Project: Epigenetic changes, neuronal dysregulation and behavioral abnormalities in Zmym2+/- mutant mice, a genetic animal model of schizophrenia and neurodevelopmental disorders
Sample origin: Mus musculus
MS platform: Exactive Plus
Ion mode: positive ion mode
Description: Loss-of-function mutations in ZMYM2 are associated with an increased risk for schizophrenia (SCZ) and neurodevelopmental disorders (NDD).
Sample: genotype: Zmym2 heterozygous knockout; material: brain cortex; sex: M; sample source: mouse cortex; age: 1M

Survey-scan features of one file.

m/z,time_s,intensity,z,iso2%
710.703,711,2.9e5,1,-
715.658,712,1.3e5,-,-
994.736,712,1.1e5,-,-
972.803,713,4.8e5,1,-
977.759,713,2.8e5,1,24
993.733,713,1.6e5,-,-
986.819,713,1.1e5,1,-
860.771,714,1.5e5,-,-
869.701,715,2.5e5,1,29
633.560,715,1.5e5,1,-
953.759,715,1.1e5,1,-
861.774,715,1.0e5,-,-
287.968,715,9.4e4,-,-
898.787,715,5.5e5,1,23
671.575,715,2.4e5,1,-
948.803,715,1.9e5,1,29
666.620,715,1.8e5,1,-
919.717,715,1.4e5,1,-
680.635,715,8.8e4,-,-
865.727,715,8.8e4,-,-
903.743,715,3.5e5,1,22
912.802,715,1.2e5,1,-
889.806,717,1.3e5,1,-
879.743,717,5.5e5,1,23
841.727,717,5.2e5,1,20
888.803,717,1.9e5,-,-
895.716,718,2.0e5,1,29
627.606,718,9.8e4,-,-
857.701,718,2.0e5,1,-
622.651,719,2.1e5,1,-
605.624,719,7.0e4,-,-
551.503,720,7.5e4,-,-
413.363,722,8.3e4,-,-
724.719,722,2.1e5,1,-
610.651,722,9.7e4,-,-
738.734,722,7.7e4,1,-
906.761,723,2.7e5,-,-
729.674,723,1.2e5,1,-
921.732,723,1.8e5,-,-
945.732,723,3.3e5,1,31
938.818,723,2.9e5,1,28
862.787,724,3.3e5,1,-
867.742,724,1.9e5,1,-
927.812,724,8.6e4,-,-
871.716,726,6.7e5,1,25
866.809,726,1.6e5,1,-
865.806,727,4.6e5,-,-
647.576,727,3.1e5,1,-
663.549,727,7.8e4,-,-
642.622,728,1.2e5,-,-
656.637,728,7.6e4,-,-
636.666,728,1.4e5,1,-
950.818,728,2.2e5,1,25
955.774,729,1.4e5,1,-
905.758,729,5.4e5,1,22
921.732,729,1.9e5,1,35
914.818,729,1.9e5,1,-
838.787,730,7.1e5,-,-
844.746,730,2.2e5,-,-
859.716,730,1.4e5,1,-
839.790,731,4.4e5,1,-
843.743,731,3.8e5,-,-
845.748,731,8.2e4,-,-
890.818,732,4.5e5,1,21
738.734,732,1.8e5,1,-
673.590,733,4.5e5,1,-
897.732,733,3.8e5,1,25
682.651,733,1.9e5,1,-
668.635,733,4.1e5,1,16
743.690,733,7.1e4,1,-
689.564,733,1.3e5,1,-
287.081,734,7.0e4,-,-
1054.299,734,5.5e5,1,99
364.257,735,2.0e5,-,-
947.748,735,9.2e4,1,-
926.819,735,3.3e5,1,27
931.774,735,2.2e5,1,22
940.834,735,8.3e4,-,-
869.758,737,2.0e5,1,-
865.806,737,2.0e5,-,-
885.732,737,7.8e4,-,-
916.834,738,2.7e5,1,26
923.748,738,2.8e5,1,24
866.818,741,6.9e5,1,17
873.732,741,5.2e5,1,25
752.750,744,8.2e4,-,-
952.835,744,1.0e5,1,-
895.774,744,7.5e4,-,-
464.375,745,7.7e4,-,-
899.748,747,3.9e5,1,-
892.834,748,4.0e5,1,22
901.753,748,1.0e5,-,-
933.790,750,2.0e5,1,25
949.763,750,7.7e4,-,-
928.834,751,2.6e5,1,26
871.774,752,1.3e5,1,-
919.853,753,7.3e4,-,-
836.808,753,7.6e4,1,-
909.790,753,3.0e5,-,-
905.838,753,2.9e5,-,-
925.763,753,1.2e5,1,-
675.606,753,1.0e5,1,-
918.849,753,1.2e5,-,-
904.834,754,4.6e5,-,-
906.841,754,1.0e5,-,-
910.792,754,1.8e5,1,-
337.272,756,7.6e4,-,-
372.321,756,7.2e4,-,-
399.251,757,1.5e5,1,-
332.316,757,1.1e5,-,-
930.850,758,7.8e4,-,-
381.298,761,3.5e5,-,-
458.276,761,7.7e4,-,-
894.850,763,2.4e5,1,20
885.790,764,5.8e5,1,19
901.764,764,2.4e5,1,25
353.267,769,3.7e5,-,-
906.850,769,2.2e5,-,-
911.805,769,1.7e5,1,-
907.853,771,1.5e5,-,-
354.271,772,8.5e4,-,-
230.248,775,1.1e5,-,-
385.236,786,2.0e5,-,-
319.929,787,7.6e4,-,-
435.279,787,7.0e4,-,-
908.866,789,2.0e5,1,-
920.865,789,7.3e4,1,-
369.384,790,1.9e5,-,-
913.821,790,1.4e5,1,-
413.267,791,3.0e5,-,-
429.241,791,1.9e5,1,-
236.060,793,9.5e4,-,-
365.277,795,1.1e5,-,-
432.281,795,7.0e4,-,-
239.149,797,8.7e4,-,-
382.302,797,9.1e4,-,-
434.276,798,2.7e5,-,-
290.297,799,1.1e5,-,-
238.078,799,7.5e4,-,-
424.897,800,7.6e4,-,-
422.327,800,1.9e5,-,-
934.881,802,1.2e5,-,-
939.836,802,9.0e4,-,-
316.285,802,8.3e4,-,-
923.885,804,8.3e4,1,-
238.068,806,5.8e5,-,-
244.264,806,3.6e5,-,-
394.296,806,2.2e5,-,-
402.359,806,1.4e5,-,-
922.881,806,1.2e5,-,-
927.837,806,8.2e4,-,-
242.212,807,8.8e4,-,-
378.924,809,9.4e4,-,-
468.924,809,8.3e4,-,-
236.084,809,9.7e4,-,-
248.966,809,3.3e5,-,-
304.285,809,2.3e5,-,-
388.255,810,8.1e4,-,-
284.332,811,7.1e4,-,-
236.062,811,9.0e4,-,-
327.009,811,8.5e4,-,-
414.271,811,8.3e4,-,-
370.925,812,1.3e5,-,-
259.066,812,7.6e4,-,-
329.006,812,8.3e4,-,-
279.160,813,1.2e5,-,-
236.082,813,8.0e4,-,-
284.994,813,1.8e5,-,-
310.937,813,1.2e5,-,-
227.040,813,8.5e4,-,-
438.913,813,9.7e4,-,-
228.934,814,1.2e5,-,-
220.167,815,1.1e5,-,-
245.051,815,8.8e4,-,-
312.058,815,1.7e5,-,-
364.909,815,9.3e4,-,-
226.181,816,7.7e4,-,-
948.897,816,7.4e4,-,-
330.969,816,7.3e4,-,-
316.954,816,2.5e5,-,-
240.967,816,2.1e5,-,-
262.982,816,1.2e5,-,-
324.252,816,9.3e4,-,-
317.325,816,4.8e5,-,-
941.853,816,1.1e5,-,-
384.941,816,8.1e4,-,-
239.071,816,7.8e4,-,-
310.238,817,2.1e5,-,-
937.900,817,9.4e4,-,-
226.952,817,3.7e5,-,-
245.132,817,1.9e5,-,-
434.170,817,1.3e5,-,-
242.949,817,8.0e4,-,-
553.391,817,7.0e4,-,-
252.046,817,4.7e5,-,-
234.951,817,3.5e5,-,-
298.042,817,1.1e5,-,-
400.936,818,8.3e4,-,-
302.938,818,4.1e5,-,-
425.215,818,2.9e5,-,-
332.948,818,1.9e5,-,-
296.921,818,1.1e5,-,-
270.978,818,6.4e5,-,-
220.934,818,1.3e5,-,-
304.059,818,9.2e4,-,-
360.980,818,8.2e4,-,-
288.922,819,2.6e5,-,-
278.977,819,1.7e5,-,-
264.961,819,1.4e5,-,-
365.106,819,1.2e5,-,-
308.987,819,7.2e4,-,-
346.964,819,2.0e5,-,-
936.897,819,1.4e5,-,-
942.856,819,7.2e4,-,-
356.910,822,8.5e4,-,-
315.004,822,2.8e5,-,-
330.068,823,8.0e4,-,-
414.952,823,8.8e4,-,-
380.046,823,7.6e4,-,-
426.219,824,7.8e4,-,-
950.913,832,7.9e4,1,-
760.586,841,1.5e5,1,-
734.570,841,8.2e4,-,-
331.994,842,9.6e4,-,-
299.258,846,7.0e4,-,-
393.299,849,8.2e4,-,-
981.280,850,2.4e5,-,-
432.885,850,7.2e4,-,-
982.279,851,2.5e5,2,-
980.780,851,2.1e5,-,-
357.147,851,8.4e4,-,-
407.314,851,7.3e4,-,-
362.900,852,1.0e5,-,-
980.280,852,1.1e5,-,-
277.922,852,9.1e4,-,-
981.780,852,2.3e5,-,-
311.126,853,1.2e5,-,-
335.165,853,1.1e5,-,-
349.181,854,9.1e4,-,-
285.058,855,8.4e4,-,-
344.226,856,1.5e5,1,-
280.103,857,1.7e5,-,-
356.883,857,9.5e4,-,-
460.294,857,8.6e4,-,-
330.210,859,1.2e5,1,-
358.241,859,7.3e4,1,-
380.337,860,9.8e4,-,-
377.902,860,7.0e4,-,-
424.364,860,1.2e5,-,-
336.311,860,7.8e4,-,-
245.924,861,1.2e5,-,-
468.390,861,9.5e4,-,-
643.528,861,1.1e5,1,-
263.934,861,8.8e4,-,-
665.513,862,8.6e4,1,-
313.911,862,9.2e4,-,-
231.908,863,1.4e5,-,-
272.960,863,1.1e5,-,-
375.882,863,9.5e4,-,-
256.965,863,1.4e5,-,-
402.918,863,9.3e4,-,-
258.944,863,1.5e5,-,-
388.902,863,7.1e4,-,-
505.840,863,6.9e4,-,-
296.921,864,3.0e5,1,-
260.960,864,2.8e5,1,-
282.905,864,1.7e5,-,-
274.975,864,1.3e5,-,-
372.907,864,2.7e5,1,-
246.944,864,2.2e5,-,-
310.937,864,2.0e5,1,-
502.866,864,1.2e5,-,-
246.206,864,7.0e4,-,-
242.949,864,7.0e5,-,-
358.892,864,3.8e5,1,-
344.876,864,2.2e5,1,-
488.850,864,1.4e5,1,-
312.058,865,2.9e5,-,-
298.042,865,2.5e5,-,-
426.879,865,1.5e5,-,-
386.923,865,1.2e5,-,-
440.895,865,1.1e5,-,-
474.834,865,9.4e4,-,-
246.907,865,8.6e4,-,-
412.864,865,8.1e4,-,-
252.046,866,2.6e5,1,9
278.233,867,1.2e5,-,-
836.545,868,1.6e5,-,-
760.586,869,1.5e5,1,22
837.549,869,8.5e4,1,-
